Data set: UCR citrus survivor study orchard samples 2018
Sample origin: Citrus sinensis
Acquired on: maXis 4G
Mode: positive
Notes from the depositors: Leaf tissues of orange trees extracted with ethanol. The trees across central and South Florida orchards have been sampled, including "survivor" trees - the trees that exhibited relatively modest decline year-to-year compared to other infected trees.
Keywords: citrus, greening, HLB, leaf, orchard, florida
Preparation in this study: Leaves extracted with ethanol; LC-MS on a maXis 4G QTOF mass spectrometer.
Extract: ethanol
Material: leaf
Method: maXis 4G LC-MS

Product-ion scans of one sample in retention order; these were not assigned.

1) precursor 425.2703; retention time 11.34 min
	116.970: 22
	123.042: 39
	136.080: 21
	203.178: 18
	206.142: 18
	219.072: 17
	251.124: 29
	259.232: 17
	272.820: 17
	369.153: 18
	384.045: 17
	384.187: 22
	423.236: 39
	425.267: 100

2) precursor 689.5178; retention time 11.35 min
	124.084: 1
	181.087: 1
	195.065: 1
	267.119: 1
	280.266: 1
	349.133: 3
	435.318: 1
	618.960: 1
	630.152: 1
	633.496: 1
	686.373: 1
	686.464: 2
	687.530: 1
	689.519: 100

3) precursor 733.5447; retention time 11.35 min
	157.121: 3
	184.889: 3
	209.072: 2
	209.156: 3
	279.114: 2
	360.324: 2
	419.250: 3
	531.290: 2
	555.459: 2
	712.439: 2
	731.384: 4
	731.477: 3
	731.518: 3
	733.547: 100

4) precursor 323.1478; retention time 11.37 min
	123.046: 10
	183.085: 9
	205.047: 9
	227.070: 15
	239.068: 11
	241.051: 13
	261.897: 16
	271.098: 20
	281.055: 14
	281.082: 31
	297.111: 15
	299.094: 13
	321.309: 11
	323.146: 100

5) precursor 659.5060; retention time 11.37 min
	177.088: 6
	185.087: 7
	209.075: 8
	216.055: 7
	285.067: 7
	308.720: 7
	321.157: 6
	337.106: 7
	349.133: 9
	365.215: 6
	437.260: 7
	657.298: 7
	657.474: 7
	659.505: 100

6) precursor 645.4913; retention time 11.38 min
	89.061: 1
	95.049: 1
	194.187: 1
	244.071: 1
	253.139: 1
	334.262: 1
	344.842: 1
	388.205: 1
	413.275: 1
	537.641: 1
	643.292: 5
	643.344: 1
	643.447: 1
	645.492: 100

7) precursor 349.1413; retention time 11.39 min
	123.040: 7
	159.065: 7
	168.870: 7
	181.026: 7
	246.092: 9
	254.052: 12
	259.088: 10
	267.046: 7
	292.122: 8
	309.179: 7
	337.069: 7
	347.184: 13
	347.218: 9
	349.146: 100

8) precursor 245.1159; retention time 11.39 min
	101.056: 7
	133.097: 7
	141.093: 7
	147.042: 10
	159.049: 11
	171.046: 11
	183.090: 9
	189.055: 37
	190.062: 29
	199.032: 12
	226.219: 11
	243.101: 6
	243.173: 12
	245.117: 100

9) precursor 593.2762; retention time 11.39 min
	210.090: 8
	259.096: 11
	436.226: 9
	449.226: 9
	461.236: 7
	492.210: 11
	493.228: 9
	533.244: 9
	537.298: 7
	590.490: 13
	591.290: 20
	591.447: 9
	591.477: 8
	593.276: 100

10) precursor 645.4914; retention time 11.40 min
	123.041: 1
	137.059: 1
	195.067: 1
	264.264: 1
	282.297: 1
	313.282: 1
	335.182: 2
	349.156: 1
	385.185: 1
	414.281: 1
	589.439: 1
	643.292: 5
	643.457: 3
	645.492: 100

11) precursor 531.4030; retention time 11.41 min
	135.091: 3
	197.076: 5
	211.092: 3
	270.994: 3
	310.243: 3
	327.138: 4
	330.258: 3
	377.054: 3
	485.267: 4
	506.312: 4
	529.272: 6
	529.392: 3
	529.421: 5
	531.405: 100

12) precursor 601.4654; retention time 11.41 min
	123.042: 2
	177.087: 2
	184.080: 1
	254.144: 2
	263.136: 2
	299.223: 1
	345.237: 2
	370.653: 2
	441.447: 1
	539.300: 2
	599.261: 12
	599.400: 3
	599.473: 2
	601.465: 100
